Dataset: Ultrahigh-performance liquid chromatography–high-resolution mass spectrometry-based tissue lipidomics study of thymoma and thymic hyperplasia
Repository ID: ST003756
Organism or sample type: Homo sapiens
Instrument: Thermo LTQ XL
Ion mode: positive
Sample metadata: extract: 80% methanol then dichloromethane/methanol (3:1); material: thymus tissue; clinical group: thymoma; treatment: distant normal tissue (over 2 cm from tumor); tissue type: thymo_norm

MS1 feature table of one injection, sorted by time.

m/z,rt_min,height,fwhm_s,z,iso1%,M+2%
1142.266,0.59,1.5e4,12,-,-,-
710.414,0.59,1.5e4,4,-,-,-
273.493,0.61,4.7e4,16,-,-,-
641.263,0.61,3.3e4,7,-,-,-
580.736,0.61,3.3e4,7,-,-,-
662.264,0.61,2.9e4,11,-,-,-
528.719,0.61,2.6e4,11,-,-,-
645.237,0.61,2.3e4,6,-,-,-
707.311,0.61,2.1e4,5,-,-,-
851.409,0.61,2.1e4,6,-,-,-
965.493,0.61,2.0e4,19,-,-,-
171.149,0.61,1.8e4,7,-,-,-
599.218,0.61,1.6e4,6,-,-,-
851.395,0.62,6.4e4,6,-,-,-
213.102,0.62,5.6e4,3,-,-,-
818.409,0.62,4.9e4,5,-,-,-
526.289,0.62,4.7e4,7,-,-,-
147.112,0.62,3.6e4,13,-,-,-
309.123,0.62,3.2e4,6,-,-,-
198.690,0.62,3.2e4,18,-,-,-
175.119,0.62,3.1e4,12,-,-,-
669.262,0.62,2.6e4,11,1,59,-
630.238,0.62,2.5e4,12,-,-,-
623.236,0.62,2.4e4,13,-,-,-
644.300,0.62,2.4e4,7,-,-,-
616.268,0.62,2.1e4,6,-,-,-
516.270,0.62,1.9e4,8,-,-,-
540.696,0.62,1.9e4,17,-,-,-
826.301,0.62,1.9e4,4,-,-,-
483.700,0.62,1.7e4,11,-,-,-
600.234,0.62,1.6e4,7,-,-,-
540.268,0.62,1.6e4,8,-,-,-
710.457,0.64,7.3e4,4,1,43,-
196.812,0.64,6.5e4,5,-,-,-
660.444,0.64,5.8e4,5,1,53,-
274.246,0.64,4.5e4,5,-,-,-
274.243,0.64,4.3e4,8,-,-,-
449.162,0.64,4.1e4,9,-,-,-
198.695,0.64,3.4e4,12,-,-,-
406.351,0.64,3.3e4,7,-,-,-
476.275,0.64,3.1e4,5,-,-,-
722.265,0.64,3.1e4,10,-,-,-
340.281,0.64,2.4e4,3,-,-,-
108.061,0.64,1.8e4,4,-,-,-
315.266,0.64,1.7e4,16,-,-,-
708.273,0.64,1.7e4,9,-,-,-
732.502,0.65,3.9e4,6,1,41,-
429.110,0.65,3.4e4,15,-,-,-
542.429,0.65,3.3e4,4,-,-,-
478.319,0.65,2.9e4,4,-,-,-
489.302,0.65,2.4e4,9,-,-,-
542.286,0.65,2.3e4,7,-,-,-
307.144,0.65,1.8e4,5,-,-,-
156.076,0.65,1.5e4,9,-,-,-
532.200,0.65,1.0e4,6,-,-,-
449.664,0.66,4.1e4,7,-,-,-
296.118,0.66,4.0e4,5,-,-,-
432.265,0.66,3.7e4,4,-,-,-
170.066,0.66,2.2e4,9,-,-,-
697.305,0.66,1.9e4,9,-,-,-
560.333,0.66,1.8e4,4,-,-,-
613.268,0.68,3.9e4,4,-,-,-
244.264,0.68,2.2e4,6,-,-,-
318.317,0.68,2.1e4,4,-,-,-
897.316,0.68,1.7e4,7,-,-,-
734.272,0.68,1.6e4,4,-,-,-
733.272,0.68,9.9e3,7,-,-,-
518.286,0.69,8.1e4,7,1,27,-
281.128,0.69,6.3e4,5,-,-,-
275.283,0.69,4.9e4,7,-,-,-
796.298,0.69,4.7e4,10,-,-,-
460.282,0.69,4.3e4,8,-,-,-
304.299,0.69,3.8e4,5,-,-,-
288.289,0.69,3.7e4,5,-,-,-
286.133,0.69,2.0e4,12,-,-,-
104.070,0.69,1.1e4,7,-,-,-
256.264,0.71,6.5e4,4,-,-,-
398.152,0.71,6.3e4,8,2,55,-
316.284,0.71,6.1e4,5,-,-,-
795.295,0.71,4.8e4,9,-,-,-
735.340,0.71,3.2e4,6,1,68,-
186.221,0.71,2.8e4,4,-,-,-
368.300,0.71,2.0e4,4,-,-,-
466.164,0.71,1.1e4,4,-,-,-
532.238,0.72,7.2e4,6,-,-,-
354.646,0.72,5.6e4,7,2,28,-
1035.410,0.72,3.9e4,4,-,-,-
1034.409,0.72,3.5e4,4,-,-,-
198.698,0.72,3.1e4,15,-,-,-
854.502,0.72,2.5e4,4,-,-,-
737.310,0.72,2.4e4,6,-,-,-
500.377,0.72,2.0e4,6,-,-,-
364.143,0.72,1.8e4,4,-,-,-
494.686,0.72,1.8e4,7,-,-,-
456.351,0.72,1.7e4,4,-,-,-
412.326,0.72,1.6e4,4,-,-,-
764.393,0.72,1.2e4,5,-,-,-
635.253,0.72,1.1e4,4,-,-,-
390.357,0.74,6.5e4,4,1,22,-
631.257,0.74,4.6e4,5,-,-,-
